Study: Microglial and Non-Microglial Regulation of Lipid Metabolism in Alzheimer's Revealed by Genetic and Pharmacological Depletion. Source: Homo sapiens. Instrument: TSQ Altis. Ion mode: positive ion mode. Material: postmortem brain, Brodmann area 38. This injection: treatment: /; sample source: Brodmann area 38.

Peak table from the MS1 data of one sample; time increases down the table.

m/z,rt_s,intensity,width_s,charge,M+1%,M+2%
669.8,398,4.4e5,6,-,-,-
827.7,398,4.1e5,41,-,-,-
616.3,398,2.9e5,14,-,-,-
634.2,398,2.3e5,5,-,-,-
704.5,398,3.3e5,30,-,-,-
662.6,398,2.7e5,19,-,-,-
841.2,398,2.7e5,6,-,-,-
631.4,399,5.5e5,48,-,-,-
724.8,399,4.4e5,5,-,-,-
660.4,399,3.0e5,10,-,-,-
619.5,399,2.7e5,24,-,-,-
811.9,399,2.7e5,6,-,-,-
952.1,399,2.4e5,16,-,-,-
897.2,399,2.4e5,26,-,-,-
711.1,400,6.6e5,8,-,-,-
858.4,400,2.4e5,27,-,-,-
886.0,401,2.7e5,8,-,-,-
663.2,402,3.3e5,6,-,-,-
745.9,402,3.2e5,18,-,-,-
609.5,402,3.1e5,13,-,-,-
743.9,402,3.0e5,6,-,-,-
824.1,402,2.6e5,8,-,-,-
688.2,402,2.4e5,14,-,-,-
913.8,402,3.9e5,32,-,-,-
699.3,402,3.8e5,39,-,-,-
632.4,402,3.6e5,22,-,-,-
642.6,402,3.3e5,9,-,-,-
772.9,402,3.1e5,12,-,-,-
634.5,402,2.8e5,11,-,-,-
966.6,402,2.6e5,21,1,84,-
603.1,402,2.6e5,5,-,-,-
852.0,402,2.5e5,10,-,-,-
866.8,402,2.5e5,8,-,-,-
747.4,403,3.6e5,35,-,-,-
777.2,403,3.5e5,5,-,-,-
804.2,403,3.5e5,6,-,-,-
729.3,403,2.7e5,16,-,-,-
608.9,403,2.5e5,7,-,-,-
846.7,404,4.2e5,12,-,-,-
714.3,404,3.9e5,14,-,-,-
702.4,404,2.5e5,22,-,-,-
876.1,404,2.3e5,23,-,-,-
714.8,405,2.7e5,10,-,-,-
943.5,405,2.3e5,7,-,-,-
674.9,406,4.3e5,4,-,-,-
968.7,406,2.7e5,30,-,-,-
619.5,406,5.0e5,10,-,-,-
618.6,406,3.8e5,10,-,-,-
778.4,407,4.5e5,5,-,-,-
915.1,407,3.1e5,13,-,-,-
600.9,407,3.0e5,10,-,-,-
622.9,407,2.8e5,21,-,-,-
643.5,407,2.6e5,13,-,-,-
641.6,407,2.4e5,18,-,-,-
873.3,407,2.3e5,24,-,-,-
747.1,408,3.3e5,4,-,-,-
979.7,408,2.9e5,4,-,-,-
705.7,408,2.8e5,12,-,-,-
978.2,408,2.5e5,46,-,-,-
902.5,408,2.5e5,6,-,-,-
874.5,408,2.5e5,8,-,-,-
880.3,408,2.4e5,5,-,-,-
707.1,409,2.5e5,13,-,-,-
701.1,409,2.5e5,16,-,-,-
747.7,410,5.6e5,6,-,-,-
688.7,410,3.3e5,22,-,-,-
616.0,410,2.4e5,15,-,-,-
957.9,410,5.1e5,3,-,-,-
846.9,410,2.8e5,6,-,-,-
837.1,411,2.3e5,9,-,-,-
603.4,412,3.2e5,37,-,-,-
676.5,413,3.6e5,10,-,-,-
940.7,413,2.3e5,12,1,82,-
749.0,414,3.4e5,8,-,-,-
601.3,414,3.0e5,6,-,-,-
632.2,414,2.6e5,8,-,-,-
846.1,414,2.5e5,6,-,-,-
985.9,414,2.4e5,18,-,-,-
904.4,415,2.5e5,10,-,-,-
655.0,418,3.8e5,9,-,-,-
